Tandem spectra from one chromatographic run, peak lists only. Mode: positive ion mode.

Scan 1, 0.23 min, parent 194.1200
m/z | 相対強度
80.9481 | 100.0
82.9451 | 4.2
130.0169 | 7.9
135.0442 | 5.1
140.0030 | 5.8
149.0085 | 11.8
194.1179 | 10.7

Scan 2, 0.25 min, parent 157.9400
m/z | 相対強度
58.0658 | 9.0
58.9540 | 6.3
64.0163 | 29.1
80.9481 | 8.7
90.9768 | 13.0
99.9800 | 8.6
117.9906 | 100.0
136.0013 | 86.4
141.0067 | 4.4

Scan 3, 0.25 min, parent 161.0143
m/z | 相対強度
60.9510 | 11.1
64.0163 | 9.4
101.9770 | 9.1
118.9915 | 15.5
119.9879 | 100.0
120.9891 | 5.4
128.0196 | 4.7
137.0025 | 15.4
137.9985 | 88.5
138.9993 | 4.3
143.0042 | 4.9
161.0146 | 5.1

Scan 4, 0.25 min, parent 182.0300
m/z | 相対強度
58.9540 | 8.1
80.9482 | 16.6
82.9452 | 10.4
99.9799 | 9.3
117.9907 | 100.0
118.9914 | 6.6
128.0195 | 6.5
136.0013 | 83.2
137.0020 | 6.1
141.0067 | 10.4
159.0176 | 9.2
164.9212 | 4.9

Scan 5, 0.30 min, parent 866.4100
m/z | 相対強度
80.9481 | 100.0
82.9452 | 33.0
96.9220 | 10.4
98.9193 | 4.8
138.9069 | 5.4
164.9209 | 8.3
222.8799 | 17.4
224.8771 | 5.6
256.8222 | 4.5
280.8372 | 9.6
282.8344 | 8.2
340.7945 | 6.7

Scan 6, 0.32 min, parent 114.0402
m/z | 相対強度
56.9653 | 4.9
58.9983 | 4.8
62.0242 | 4.8
71.0295 | 100.0
77.0087 | 6.7
79.0182 | 7.0
80.0347 | 22.4
82.0140 | 7.0
88.0233 | 4.4
100.0245 | 50.4
101.0251 | 4.4

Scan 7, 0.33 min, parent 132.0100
m/z | 相対強度
58.9539 | 57.3
76.9643 | 4.1
82.0140 | 4.9
86.0967 | 15.1
86.9929 | 5.5
90.9034 | 7.5
91.0241 | 4.1
99.9800 | 8.8
100.0245 | 41.2
104.9080 | 8.1
105.0035 | 22.2
108.9903 | 11.5
117.9907 | 100.0
118.0351 | 14.5
118.9917 | 7.7
119.0191 | 9.6
123.0143 | 5.4
127.0010 | 9.2

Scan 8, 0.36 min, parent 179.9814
m/z | 相対強度
64.0162 | 5.4
80.9480 | 4.2
82.0141 | 15.7
82.9451 | 4.9
84.9600 | 5.9
100.0246 | 100.0
101.0251 | 6.1
118.0351 | 37.2
128.0194 | 4.7
162.0917 | 5.6
174.9757 | 4.9
179.9815 | 47.6

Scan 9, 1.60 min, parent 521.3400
m/z | 相対強度
102.0915 | 97.5
123.1170 | 7.6
128.1072 | 5.2
184.1695 | 6.3
302.1960 | 11.9
485.3592 | 100.0
486.3629 | 13.1

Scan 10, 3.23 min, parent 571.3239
m/z | 相対強度
89.0602 | 4.4
123.1167 | 18.4
145.0500 | 20.2
202.1077 | 100.0
571.3244 | 16.4

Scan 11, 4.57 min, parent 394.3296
m/z | 相対強度
57.0704 | 4.5
80.9480 | 1.0
353.1733 | 11.9
354.1764 | 2.1
394.3300 | 100.0

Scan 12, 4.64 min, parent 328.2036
m/z | 相対強度
57.0704 | 11.9
109.1015 | 4.1
195.1382 | 100.0
196.1423 | 5.3
255.1592 | 91.6
256.1628 | 7.1
313.1795 | 32.2
328.2035 | 65.7

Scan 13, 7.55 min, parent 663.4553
m/z | 相対強度
51.9241 | 4.5
57.0705 | 13.1
83.9962 | 5.4
260.7651 | 5.6
283.7885 | 6.5
327.0799 | 18.6
383.1418 | 41.8
439.2047 | 55.1
495.2673 | 100.0
496.2714 | 10.3
551.3299 | 40.9
563.1415 | 7.4

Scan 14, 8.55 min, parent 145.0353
m/z | 相対強度
62.9295 | 6.7
84.9599 | 100.0
99.0442 | 6.5
100.1121 | 7.8
102.9704 | 25.9
118.9676 | 4.1
120.9810 | 10.9
121.9663 | 39.2
122.0194 | 52.1

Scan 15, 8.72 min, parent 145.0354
m/z | 相対強度
84.9599 | 100.0
97.0078 | 4.5
99.0441 | 10.3
100.1122 | 7.4
102.9703 | 24.0
118.9675 | 4.4
120.9810 | 9.0
121.9663 | 20.3
122.0193 | 54.6

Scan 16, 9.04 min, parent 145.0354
m/z | 相対強度
84.9599 | 100.0
97.0077 | 4.1
99.0442 | 13.6
100.1122 | 5.5
102.9703 | 22.9
120.9809 | 10.4
121.9663 | 9.3
122.0194 | 56.6

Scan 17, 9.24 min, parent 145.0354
m/z | 相対強度
71.0494 | 4.3
84.9599 | 100.0
99.0442 | 13.4
100.1122 | 5.6
102.9704 | 24.5
120.9809 | 11.4
121.9663 | 7.1
122.0194 | 56.2

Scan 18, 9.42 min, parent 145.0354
m/z | 相対強度
56.9653 | 4.4
84.9599 | 100.0
97.0078 | 5.5
99.0442 | 13.5
100.1123 | 5.5
102.9704 | 24.2
120.9810 | 10.4
121.9664 | 6.2
122.0194 | 64.6

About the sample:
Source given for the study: environmental samples
MS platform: Q Exactive
Preparation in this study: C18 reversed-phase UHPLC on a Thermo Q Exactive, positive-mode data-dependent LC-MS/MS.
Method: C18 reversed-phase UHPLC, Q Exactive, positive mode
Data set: EMP 500 Metabolomics
